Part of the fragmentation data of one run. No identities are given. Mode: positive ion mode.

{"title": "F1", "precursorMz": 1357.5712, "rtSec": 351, "ms2": [[1357.5645,100],[1354.6334,14],[1299.5688,14],[1298.5525,21],[1297.5488,26],[1239.5345,7],[1238.5336,13],[1237.5280,37],[1178.5046,20],[1177.4929,17],[1118.4668,7],[1117.4784,8],[1057.4478,10],[997.4171,12],[675.3530,9],[615.3275,9],[556.3113,8],[555.2844,8],[519.2661,7],[495.2912,10],[463.1436,7],[417.2357,7],[351.2063,8],[289.1743,7],[271.1560,8],[255.1427,8],[246.1255,7],[233.1284,7],[219.1150,7],[213.1102,7],[206.1073,7],[180.0945,7],[143.0784,7],[123.0772,7],[119.0870,8],[107.0838,8]]}

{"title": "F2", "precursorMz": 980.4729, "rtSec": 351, "ms2": [[980.4638,100],[904.4180,87],[903.4238,78],[877.6940,36],[746.8638,34],[745.3405,45],[718.4352,43],[625.2936,36],[544.2784,34],[535.7222,36],[484.2892,51],[464.7666,40],[363.2262,48],[340.1935,34],[321.1038,34],[303.2055,63],[297.1156,34],[292.6807,42],[261.1672,34],[251.1728,39],[243.1341,36],[233.1313,34],[225.1683,37],[218.1172,34],[211.0603,36],[208.1188,36],[207.1210,90],[179.0874,87],[171.1111,49],[167.0861,88],[166.0725,37],[145.0853,34],[129.0683,37],[125.0948,39],[105.0677,34],[95.0808,34]]}

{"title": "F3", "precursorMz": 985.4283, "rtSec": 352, "ms2": [[985.4222,100],[983.4749,5],[981.6180,5],[981.4708,4],[943.4236,4],[904.4209,5],[865.4622,5],[805.3619,5],[805.3414,6],[687.3340,5],[685.3163,6],[626.3085,7],[625.2986,7],[565.2747,6],[484.2748,6],[445.2545,5],[445.2206,4],[381.2367,5],[364.2331,5],[304.2075,7],[303.2044,7],[267.1697,5],[263.1340,4],[236.1480,7],[235.1402,6],[234.1389,4],[225.1641,5],[223.1468,10],[221.1241,7],[208.1303,5],[195.1145,7],[194.1082,5],[181.1020,6],[169.1014,8],[159.1177,4],[141.0691,5]]}

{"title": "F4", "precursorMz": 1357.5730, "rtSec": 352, "ms2": [[1357.5577,100],[1355.6250,9],[1354.5856,9],[1352.6080,10],[1299.5579,8],[1298.5507,28],[1297.5365,39],[1295.5757,7],[1238.5199,18],[1237.5336,19],[1178.4915,11],[1177.5040,8],[1117.4712,11],[1058.4598,20],[1057.4796,13],[999.4349,7],[997.4338,8],[984.9811,7],[960.4825,7],[878.3834,7],[676.3433,7],[666.0624,6],[533.1255,7],[483.3316,7],[418.7501,7],[408.2391,6],[371.2375,6],[341.2284,7],[296.1706,7],[249.1227,8],[229.1432,6],[229.1011,6],[181.0983,7],[144.0766,8],[133.1033,8],[105.0663,6]]}

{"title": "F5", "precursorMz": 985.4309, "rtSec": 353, "ms2": [[985.4260,100],[982.4919,7],[981.5100,8],[980.4915,7],[926.3966,8],[905.4307,9],[763.4341,8],[745.3521,8],[685.3236,9],[614.7394,6],[528.6592,7],[527.2978,7],[505.2531,7],[491.3061,8],[483.2661,7],[423.2453,6],[417.2340,6],[397.1482,6],[363.2349,8],[274.1739,6],[263.1147,7],[227.1405,8],[211.1008,7],[203.0816,10],[193.0985,8],[190.0797,6],[179.0791,6],[161.0914,6],[159.1139,8],[145.0994,6],[141.0660,7],[135.0747,6],[119.0849,6],[117.0736,6],[115.0559,6],[95.0878,9]]}

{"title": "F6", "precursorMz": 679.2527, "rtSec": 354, "ms2": [[677.3461,7],[677.2794,2],[652.0572,2],[645.3226,2],[417.3273,2],[367.1359,2],[366.1374,13],[365.1349,57],[357.2933,2],[355.1956,2],[353.1976,6],[345.1639,2],[339.2897,2],[339.1060,2],[338.2309,2],[338.1970,2],[338.1062,20],[337.2003,5],[337.1037,100],[335.1870,7],[321.6634,2],[319.1651,2],[318.1819,2],[317.1820,5],[278.1617,2],[261.1029,2],[261.0226,2],[257.0995,2],[253.0764,2],[247.2403,2],[181.1580,2],[171.1010,2],[167.0887,2],[153.0913,2],[146.0785,2],[135.0031,2]]}

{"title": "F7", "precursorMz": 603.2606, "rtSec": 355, "ms2": [[601.3721,17],[600.3177,7],[584.3648,7],[547.2184,7],[472.2587,10],[446.2839,7],[434.7339,8],[434.2201,7],[432.7299,8],[426.1011,7],[415.2343,7],[412.6939,7],[366.1403,38],[365.1351,97],[354.1323,8],[311.0622,6],[307.1787,7],[281.0106,7],[279.1739,7],[264.9464,6],[263.1243,7],[262.1867,8],[262.1086,29],[261.1077,100],[259.0928,7],[258.0791,7],[252.8329,7],[245.0521,8],[215.0476,7],[198.1426,7],[185.1265,8],[177.1153,8],[175.1171,7],[163.0732,6],[143.1188,7],[109.1000,7]]}

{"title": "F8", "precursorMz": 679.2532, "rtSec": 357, "ms2": [[677.3678,1],[676.6791,1],[676.3860,2],[663.3353,1],[616.8902,1],[588.7463,1],[500.7505,1],[491.2574,1],[441.3582,1],[428.1472,2],[367.1364,3],[366.1370,17],[365.1342,60],[339.1089,3],[338.1072,22],[337.7885,1],[337.1608,2],[337.1033,100],[335.2189,1],[317.2358,1],[315.1147,1],[300.1734,1],[293.2102,2],[231.1791,2],[211.1036,1],[204.0744,1],[195.0650,1],[191.1034,1],[169.1007,1],[168.1001,1],[161.1014,1],[150.1384,1],[141.1137,1],[127.0749,1],[111.0753,1],[105.0322,1]]}

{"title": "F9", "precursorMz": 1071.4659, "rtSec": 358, "ms2": [[1071.4508,100],[952.3981,13],[951.4235,9],[891.3880,13],[839.7512,9],[832.3692,12],[831.3618,21],[772.3453,12],[771.3476,13],[712.3505,12],[711.3251,28],[651.3080,12],[608.2006,9],[608.0829,9],[591.2910,11],[568.2711,9],[543.0220,8],[513.2310,8],[510.2941,12],[509.2850,22],[479.3142,11],[389.2458,29],[329.2260,15],[311.1966,13],[285.1516,9],[259.1492,10],[247.1445,13],[245.1275,8],[195.1253,10],[163.1138,9],[147.1208,10],[145.0981,20],[131.0820,18],[117.0671,13],[107.0805,15],[91.0513,14]]}

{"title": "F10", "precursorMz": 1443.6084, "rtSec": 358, "ms2": [[1443.5928,100],[1440.6550,8],[1439.6045,8],[1385.5886,8],[1384.5863,34],[1383.5798,38],[1325.5806,8],[1324.5608,18],[1323.5573,28],[1264.5437,10],[1263.5439,20],[1227.3761,8],[1203.5153,7],[1143.4785,8],[1019.3185,7],[867.6448,7],[852.4739,7],[821.4172,10],[779.4680,7],[762.3827,7],[761.3917,8],[719.3679,10],[653.4133,7],[629.2321,7],[602.2335,7],[579.9802,8],[548.2512,7],[521.3010,7],[344.2723,9],[251.1097,9],[243.1372,7],[191.1364,7],[174.0968,7],[171.1113,7],[166.0674,7],[143.0855,7]]}

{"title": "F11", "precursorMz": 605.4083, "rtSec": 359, "ms2": [[605.4008,49],[603.7842,10],[603.3882,12],[597.8860,9],[596.8932,15],[586.0625,9],[585.5236,12],[444.7480,10],[367.1412,13],[366.1403,36],[365.1355,100],[364.0973,9],[347.1927,11],[338.1065,11],[337.1038,29],[309.1974,9],[294.8138,9],[293.1298,12],[292.1939,9],[267.1538,12],[263.1243,11],[262.1122,10],[261.1078,29],[249.1446,11],[247.1684,9],[240.1302,9],[233.1918,11],[207.1419,9],[203.1383,9],[199.9292,9],[179.1034,10],[169.0992,10],[154.0935,11],[139.1134,8],[133.0862,19],[114.1004,9]]}

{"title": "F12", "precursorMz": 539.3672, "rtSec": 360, "ms2": [[539.3628,100],[533.8351,19],[533.3361,13],[531.8537,12],[531.3580,41],[530.8495,25],[519.3373,11],[510.0012,16],[505.3494,15],[498.4865,14],[479.2926,9],[437.2247,10],[398.2186,9],[386.9879,9],[386.1826,10],[371.1608,10],[367.1995,8],[363.2518,16],[343.7229,8],[323.1734,9],[267.1775,9],[236.1357,8],[233.1898,16],[227.1732,9],[209.1526,9],[201.1624,9],[182.1306,10],[177.1199,9],[173.0988,8],[143.1038,11],[135.1186,9],[133.0826,9],[125.0992,11],[121.0980,10],[121.0608,8],[113.0537,8]]}

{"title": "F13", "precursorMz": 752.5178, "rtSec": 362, "ms2": [[752.5135,100],[735.4863,13],[665.3032,5],[664.8981,5],[583.2456,5],[574.3253,5],[515.2493,5],[484.2280,10],[471.1145,5],[454.2403,5],[436.1196,5],[407.1993,5],[385.2221,6],[366.1373,5],[365.1311,16],[343.1555,4],[333.1749,5],[332.1704,5],[289.1101,4],[288.0429,4],[243.0287,5],[234.1949,5],[233.1868,17],[217.1987,5],[213.0435,4],[186.0907,5],[177.1308,4],[177.1081,4],[157.0992,5],[145.1021,5],[133.0857,6],[128.0652,5],[121.0652,5],[117.0671,5],[114.0643,4],[107.0456,8]]}

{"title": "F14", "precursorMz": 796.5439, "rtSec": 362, "ms2": [[796.5413,100],[780.5106,13],[779.5149,18],[707.8064,6],[643.4048,7],[606.0208,7],[489.2679,8],[455.2324,6],[453.2535,8],[441.2874,6],[437.7237,7],[406.2731,7],[388.9106,6],[373.1744,6],[367.1576,6],[365.1305,9],[347.2002,7],[315.1712,6],[293.2116,6],[287.1898,6],[277.2274,8],[269.0665,8],[261.0355,7],[233.1868,15],[227.1792,7],[227.1403,7],[218.0522,6],[182.0582,6],[173.1328,6],[165.0907,7],[159.1341,7],[156.0866,7],[146.1025,7],[121.1024,6],[118.0717,8],[116.0604,6]]}

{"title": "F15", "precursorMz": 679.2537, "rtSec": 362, "ms2": [[677.3777,4],[677.3191,5],[636.0131,4],[438.1481,4],[370.2000,5],[367.1544,6],[367.1407,8],[366.1371,31],[365.2383,4],[365.1355,100],[359.1559,4],[355.0271,4],[352.1859,6],[351.1775,4],[344.1654,4],[338.2049,5],[338.1076,4],[337.1992,10],[337.1039,68],[335.2133,5],[294.0497,4],[292.1164,7],[283.0674,4],[275.1873,4],[238.0276,4],[234.9976,4],[231.1247,5],[197.1395,4],[190.1181,4],[188.1031,4],[183.0226,4],[175.1425,4],[167.1118,4],[163.0698,4],[147.0849,4],[95.0517,4]]}

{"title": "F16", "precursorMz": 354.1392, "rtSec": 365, "ms2": [[354.1372,100],[352.1782,7],[351.2199,7],[339.2773,8],[336.2227,7],[304.0783,8],[303.0707,5],[294.1169,7],[293.1193,19],[293.0413,6],[285.0610,7],[281.0972,11],[269.0460,8],[265.0854,7],[261.0900,6],[243.0813,7],[239.0701,7],[221.2609,8],[199.0433,5],[193.1592,6],[193.1178,6],[181.0322,6],[163.0749,41],[106.0349,7],[105.0328,57]]}

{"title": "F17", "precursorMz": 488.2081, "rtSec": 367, "ms2": [[488.2055,3],[458.1837,5],[457.1736,20],[403.1332,2],[385.1171,6],[379.1087,5],[363.1228,2],[339.0548,2],[338.0423,3],[319.1260,2],[318.1331,10],[317.1313,100],[301.2662,2],[281.1871,2],[281.0984,4],[277.0948,2],[277.0684,2],[276.0789,3],[275.0775,6],[258.0730,2],[257.9833,3],[257.0678,10],[249.1696,2],[227.0862,2],[226.0814,5],[223.0936,2],[202.0770,2],[201.1152,2],[193.0597,2],[178.0955,3],[177.0895,5],[174.0732,2],[163.0771,6],[149.1315,2],[111.0444,2],[105.0334,7]]}

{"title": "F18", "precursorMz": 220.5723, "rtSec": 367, "ms2": [[219.0720,6],[218.1490,6],[218.0668,26],[215.0228,21],[210.0689,8],[209.0639,100],[203.1750,6],[202.0600,6],[202.0120,7],[200.0549,19],[197.0092,22],[191.0500,13],[179.0009,16],[173.0490,7],[164.0799,6],[163.9884,7],[163.0722,38],[161.0938,6],[160.9895,29],[150.9848,15],[150.9653,6],[130.0323,6],[117.0036,4],[112.9903,7],[106.0363,17],[105.0319,70]]}

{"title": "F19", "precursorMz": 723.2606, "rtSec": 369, "ms2": [[554.2822,1],[543.7450,1],[530.2234,2],[517.3604,1],[509.7552,1],[470.2129,1],[457.2111,1],[428.1225,1],[402.1320,1],[384.1171,3],[383.1095,12],[382.1923,1],[382.1125,26],[381.2546,2],[381.1083,100],[380.2473,1],[379.2381,1],[379.1316,1],[374.0389,1],[368.7091,1],[363.2176,1],[326.1538,2],[291.2233,1],[273.1837,1],[251.0499,1],[245.0972,1],[239.1422,1],[229.9986,1],[219.0662,1],[205.1181,1],[155.1119,1],[153.1275,2],[133.1017,2],[123.1213,1],[122.0823,1],[108.0930,1]]}

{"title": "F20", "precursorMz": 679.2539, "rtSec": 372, "ms2": [[677.3535,2],[472.3518,2],[433.3215,2],[431.2795,2],[420.2771,2],[404.2039,2],[397.2115,2],[383.3046,2],[369.3704,2],[367.2369,2],[367.1414,2],[366.1382,22],[365.1338,100],[340.1076,2],[339.1146,3],[338.2136,2],[338.1048,7],[337.2048,3],[337.1033,37],[335.2101,2],[320.1817,2],[319.1921,4],[294.2212,2],[267.2035,2],[249.2011,2],[247.1371,2],[243.0998,2],[213.1654,2],[199.0615,2],[167.1092,2],[144.1076,2],[137.0913,2],[131.0841,2],[123.1125,2],[105.0657,2],[95.0846,2]]}

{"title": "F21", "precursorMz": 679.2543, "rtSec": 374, "ms2": [[677.3297,2],[676.4257,3],[676.2968,1],[661.4883,1],[659.4241,1],[639.4271,2],[536.2516,2],[530.2603,1],[515.3999,2],[478.8706,2],[439.2183,2],[428.2091,1],[404.1720,2],[396.6808,2],[379.1582,1],[367.1393,5],[366.1372,20],[365.1344,100],[365.0274,1],[356.2043,1],[353.2611,2],[339.1098,3],[338.1053,9],[337.2030,3],[337.1033,39],[321.2428,1],[306.2282,1],[295.2441,2],[285.1383,1],[279.1507,2],[244.1086,1],[165.0851,2],[159.1291,2],[149.1049,2],[136.0864,1],[127.0704,1]]}

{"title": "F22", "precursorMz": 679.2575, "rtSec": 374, "ms2": [[677.4448,3],[677.3502,2],[676.4118,3],[675.3402,1],[660.5679,2],[599.6016,2],[529.1755,1],[518.1792,2],[462.1083,2],[459.7866,2],[379.1566,3],[368.8890,2],[368.1676,2],[367.1378,6],[366.1376,29],[365.1333,100],[360.8872,1],[345.2283,1],[344.2353,2],[339.1159,5],[338.2083,1],[338.1076,10],[337.2035,2],[337.1027,57],[334.8716,2],[329.1732,2],[323.1769,1],[301.2060,2],[281.1738,2],[274.1770,2],[273.1889,1],[266.2974,1],[143.0807,1],[130.0708,2],[127.1085,1],[105.0301,2]]}

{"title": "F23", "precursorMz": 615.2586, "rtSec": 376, "ms2": [[613.3998,10],[601.4064,7],[600.4170,11],[595.3122,12],[588.2446,6],[579.3944,8],[512.2540,7],[473.2631,7],[466.2120,6],[457.7893,5],[457.3428,6],[438.3566,7],[401.2107,7],[385.2297,6],[382.2115,6],[377.1994,8],[339.1070,6],[338.1039,22],[337.1025,100],[321.2367,8],[321.1072,8],[319.2131,6],[301.1317,6],[299.1959,7],[255.2252,5],[245.1563,6],[243.1743,6],[200.2076,6],[193.0901,6],[188.0976,6],[177.1160,6],[159.1140,7],[158.0724,5],[125.0992,5],[125.0585,7],[95.0832,11]]}

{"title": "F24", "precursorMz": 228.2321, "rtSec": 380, "ms2": [[228.2305,100],[207.9812,9],[203.9808,8],[195.1148,17],[194.1040,6],[188.0432,10],[186.9550,18],[186.1081,16],[181.9442,7],[169.1277,9],[151.1109,9],[149.0587,7],[123.1170,8],[122.1021,13],[99.0806,7],[95.0827,10]]}

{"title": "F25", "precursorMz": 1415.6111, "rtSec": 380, "ms2": [[1415.6061,100],[1413.6239,16],[1413.5526,10],[1411.6381,14],[1357.6437,9],[1357.5885,12],[1356.5974,33],[1355.5824,34],[1296.5723,17],[1295.5669,16],[1235.5428,12],[1175.5178,16],[1055.4832,12],[1053.5479,11],[945.8924,11],[734.3853,10],[712.9093,9],[673.3642,9],[553.3373,14],[435.0325,9],[433.2838,9],[390.2331,9],[313.1591,9],[281.2106,9],[277.1248,9],[253.1460,9],[245.1285,8],[223.1251,9],[221.1162,9],[187.1174,10],[164.1107,8],[155.0861,9],[145.0974,10],[141.0665,8],[115.0538,9],[109.0647,9]]}

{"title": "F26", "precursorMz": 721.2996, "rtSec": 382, "ms2": [[719.3864,9],[705.4863,13],[649.3491,7],[601.3168,6],[535.3358,6],[525.2681,6],[497.3087,7],[439.2641,6],[404.2319,10],[382.1047,9],[381.1007,15],[380.7128,7],[380.1537,41],[379.1502,73],[366.1370,22],[365.1355,100],[343.2255,6],[319.1551,8],[315.2136,6],[291.2064,9],[247.2038,7],[238.1288,8],[235.8120,9],[232.1323,7],[227.1302,8],[224.1508,8],[221.0008,7],[201.1230,6],[179.1060,7],[177.1151,6],[163.0808,8],[143.1022,7],[133.0926,9],[125.0525,6],[125.0036,7],[106.0687,7]]}

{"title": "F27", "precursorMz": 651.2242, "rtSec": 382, "ms2": [[649.4409,17],[648.9240,9],[648.4171,6],[647.6024,6],[620.2131,9],[619.8765,7],[546.1631,7],[525.3319,7],[509.3336,6],[493.3463,6],[466.8907,6],[461.2758,6],[389.1969,6],[380.1467,6],[379.1530,7],[365.1303,9],[339.1346,6],[338.1062,45],[337.1024,100],[321.2068,6],[320.1640,7],[319.2717,6],[316.0259,6],[308.2145,6],[281.1873,6],[253.1491,6],[243.1434,7],[237.1756,6],[223.1696,6],[188.1113,8],[178.1335,6],[168.0924,6],[167.0758,7],[147.0461,7],[141.1114,6],[137.1333,7]]}

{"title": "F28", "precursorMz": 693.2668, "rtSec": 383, "ms2": [[691.4783,16],[691.3920,17],[690.4734,10],[682.4477,7],[675.4000,9],[655.3715,9],[637.4224,7],[592.8057,8],[588.7996,8],[490.3634,9],[395.2012,10],[395.1261,7],[384.2355,7],[381.1544,10],[380.1546,25],[379.1472,100],[377.2488,8],[371.2213,8],[365.1266,9],[354.0799,8],[338.1038,28],[337.1016,40],[333.1735,7],[261.1672,8],[237.1572,8],[235.0128,7],[213.1248,7],[211.0950,8],[207.1333,7],[189.1161,7],[178.0938,8],[177.1134,8],[154.0787,7],[149.1315,7],[145.0997,7],[105.0698,8]]}

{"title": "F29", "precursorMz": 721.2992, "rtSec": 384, "ms2": [[719.4799,10],[719.4441,6],[706.4761,12],[705.4759,13],[580.3157,6],[577.2995,8],[565.1146,8],[543.2957,7],[441.3000,6],[415.2321,9],[401.2157,9],[394.1152,7],[380.1532,20],[379.1498,58],[377.1972,12],[366.1320,23],[365.1364,100],[353.2201,8],[342.2061,6],[328.2038,7],[327.2069,7],[321.1965,6],[271.1537,8],[231.1127,8],[210.1199,6],[206.1217,6],[201.1093,9],[183.1248,6],[183.1033,6],[177.0914,9],[149.0515,7],[131.0887,6],[121.0586,6],[111.0398,11],[105.0336,8],[97.8890,6]]}

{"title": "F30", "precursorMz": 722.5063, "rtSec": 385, "ms2": [[722.5060,100],[719.8004,11],[707.5137,12],[707.4807,13],[706.4734,20],[705.4749,23],[701.7738,9],[685.4533,10],[537.3212,9],[511.3593,9],[500.2527,11],[429.2589,12],[382.1275,10],[381.1523,10],[381.1049,11],[380.1498,29],[379.1480,60],[366.1344,20],[365.1339,80],[320.8261,9],[319.1866,9],[280.0983,9],[273.1840,9],[263.1309,11],[251.0469,9],[230.1466,9],[211.1557,9],[211.0431,9],[208.1533,9],[204.1512,9],[191.1420,9],[186.1017,10],[177.0960,9],[142.1169,12],[142.0553,9],[127.0436,9]]}

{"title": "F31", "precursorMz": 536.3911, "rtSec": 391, "ms2": [[536.3884,100],[534.8304,10],[533.8307,8],[533.3943,10],[532.8778,7],[530.8549,15],[530.3458,26],[528.8754,10],[528.3777,26],[527.8749,60],[510.1732,7],[504.2896,7],[484.8540,6],[483.1875,6],[473.2791,7],[439.2546,11],[436.7758,8],[433.8019,7],[410.1777,6],[381.6718,6],[377.2043,6],[372.2265,7],[340.2047,8],[307.1579,7],[273.2792,6],[273.1544,7],[227.1194,7],[221.1310,7],[201.1061,7],[181.1171,6],[151.0680,7],[141.0902,6],[135.0807,11],[134.0860,11],[133.0860,14],[102.0633,7]]}

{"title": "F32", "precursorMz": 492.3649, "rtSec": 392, "ms2": [[492.3629,100],[490.8130,13],[490.3074,17],[489.3624,9],[487.3267,5],[486.8309,21],[486.3743,6],[486.3322,34],[485.3439,5],[484.8481,15],[484.3484,47],[483.8464,94],[455.3501,10],[430.3306,5],[403.3372,5],[393.2394,20],[392.7430,13],[386.7808,6],[384.2371,6],[364.9439,5],[357.2596,6],[342.7691,5],[315.2877,5],[292.1301,6],[287.6888,5],[271.9203,5],[239.1623,8],[199.1374,7],[195.1178,6],[159.0715,6],[146.1122,6],[102.0633,5]]}

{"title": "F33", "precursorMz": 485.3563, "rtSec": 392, "ms2": [[485.3494,100],[483.8476,39],[483.4067,44],[483.2883,11],[482.9778,10],[482.7681,9],[482.4060,56],[479.8255,10],[479.3199,26],[478.2661,9],[477.8421,13],[477.3448,26],[476.8403,46],[475.3413,26],[468.2988,8],[466.3832,15],[465.3787,38],[463.1781,8],[395.7311,13],[395.2332,12],[393.7464,13],[384.7466,12],[384.2347,12],[348.7134,9],[338.1761,9],[333.1880,8],[327.1710,8],[318.2176,9],[309.0897,10],[271.2630,10],[267.1841,9],[261.1255,9],[243.1466,10],[199.1199,9],[133.0846,23],[124.0807,14]]}

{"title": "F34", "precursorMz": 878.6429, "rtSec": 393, "ms2": [[878.6354,100],[876.8582,2],[876.5027,3],[862.6323,4],[862.5944,3],[861.6104,5],[842.3694,2],[690.9819,2],[680.4914,2],[619.3868,2],[579.4301,2],[563.3484,3],[544.2601,2],[533.1854,2],[512.2454,2],[473.6815,2],[473.3094,2],[455.3047,2],[433.8930,3],[417.9004,2],[353.2231,2],[319.1901,2],[317.3104,2],[309.1927,4],[305.2098,3],[301.0836,2],[291.2032,2],[265.1621,3],[242.0288,2],[227.2362,4],[221.1283,4],[207.1363,2],[205.1438,2],[133.0895,5],[127.1488,3],[121.0652,2]]}

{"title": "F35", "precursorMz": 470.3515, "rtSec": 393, "ms2": [[470.3504,100],[468.3855,23],[468.2912,26],[464.8146,23],[464.3107,54],[463.3381,7],[462.8368,27],[462.3374,45],[461.8372,94],[460.3456,8],[451.3542,15],[429.2672,7],[382.7912,7],[376.7317,7],[373.2171,12],[367.2568,7],[362.2200,26],[361.7190,7],[298.7321,7],[295.6890,7],[293.1878,7],[289.1576,8],[254.1403,8],[233.0715,8],[183.0791,7],[133.0857,25],[124.0807,9]]}

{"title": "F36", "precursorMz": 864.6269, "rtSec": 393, "ms2": [[864.6244,100],[862.6203,5],[861.6130,6],[860.5739,5],[848.6145,10],[847.6027,18],[803.5771,6],[635.3917,5],[618.9565,5],[592.3800,5],[591.2482,6],[584.7881,5],[529.3315,5],[524.3119,4],[517.0850,5],[479.3276,7],[461.3073,6],[451.3214,4],[429.2301,5],[381.1398,5],[361.2087,4],[353.2182,4],[315.2841,4],[301.2682,4],[270.0973,4],[265.1407,5],[245.1566,4],[241.1975,4],[227.2422,5],[213.0465,5],[209.1401,6],[193.1428,5],[163.0733,4],[161.1141,5],[159.1242,4],[117.0715,5]]}

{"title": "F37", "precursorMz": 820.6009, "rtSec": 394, "ms2": [[820.5990,100],[818.5928,9],[817.5871,7],[817.4579,5],[817.4175,5],[804.5687,7],[803.5706,22],[636.3943,3],[529.3212,4],[439.2684,3],[428.2256,4],[428.1342,3],[399.2470,3],[397.2477,5],[396.8948,4],[393.2119,3],[359.2729,5],[301.2630,3],[280.1948,4],[267.8995,4],[242.0783,3],[233.1877,4],[231.1641,4],[227.2350,3],[222.1255,4],[211.1269,3],[199.1205,4],[193.1179,4],[177.1124,5],[169.1975,4],[161.1250,3],[135.0840,4],[133.0859,5],[115.0560,3],[102.0693,4],[98.1015,3]]}

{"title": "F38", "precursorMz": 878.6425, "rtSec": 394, "ms2": [[878.6371,100],[876.8994,3],[875.5660,3],[863.6177,3],[862.6130,3],[861.6054,10],[843.3160,3],[813.8501,3],[812.4554,3],[811.4413,3],[795.5476,4],[794.9269,3],[792.4680,3],[775.4456,3],[731.7175,3],[705.3070,3],[695.5885,3],[673.0848,3],[666.3038,3],[623.9374,3],[583.3658,3],[419.2386,3],[381.1010,3],[365.1262,3],[357.2220,3],[349.1442,3],[343.1667,3],[297.9457,3],[222.1462,2],[182.1093,3],[165.1004,3],[161.1166,3],[143.0808,3],[133.0807,4],[125.1326,3],[122.0648,2]]}

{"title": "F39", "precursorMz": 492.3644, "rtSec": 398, "ms2": [[492.3626,100],[489.3587,4],[489.3066,4],[487.3278,8],[486.8287,17],[486.3271,26],[485.8604,4],[485.3488,10],[484.8505,10],[484.3517,40],[483.8485,67],[460.2989,4],[395.7261,5],[395.2213,14],[393.2487,7],[392.7430,16],[384.2291,4],[375.1967,4],[349.7130,4],[340.2137,5],[333.1846,7],[327.2005,4],[315.2891,6],[298.7413,5],[289.1702,4],[271.2556,4],[254.1419,4],[243.1490,4],[221.1369,6],[177.1119,7],[144.0791,4],[133.0832,14],[131.0637,4]]}

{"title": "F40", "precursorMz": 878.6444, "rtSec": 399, "ms2": [[878.6405,100],[863.6064,1],[862.6140,4],[861.6141,5],[781.5304,1],[778.5489,1],[766.3374,1],[713.7908,1],[680.4031,1],[679.4164,1],[611.4461,1],[563.3766,1],[539.9227,1],[529.3314,1],[491.0550,1],[442.2862,1],[415.2465,2],[361.1919,1],[293.1946,1],[279.2006,1],[259.0766,1],[258.1015,1],[223.1519,1],[199.0616,1],[183.2109,1],[179.0928,1],[177.1166,1],[172.1272,1],[134.0853,1],[133.0827,2],[132.8496,1],[117.0938,1],[117.0650,1],[112.0792,1],[97.0998,1],[76.8710,1]]}

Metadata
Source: Homo sapiens
Instrument: maXis
Run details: material: skin swab
Title: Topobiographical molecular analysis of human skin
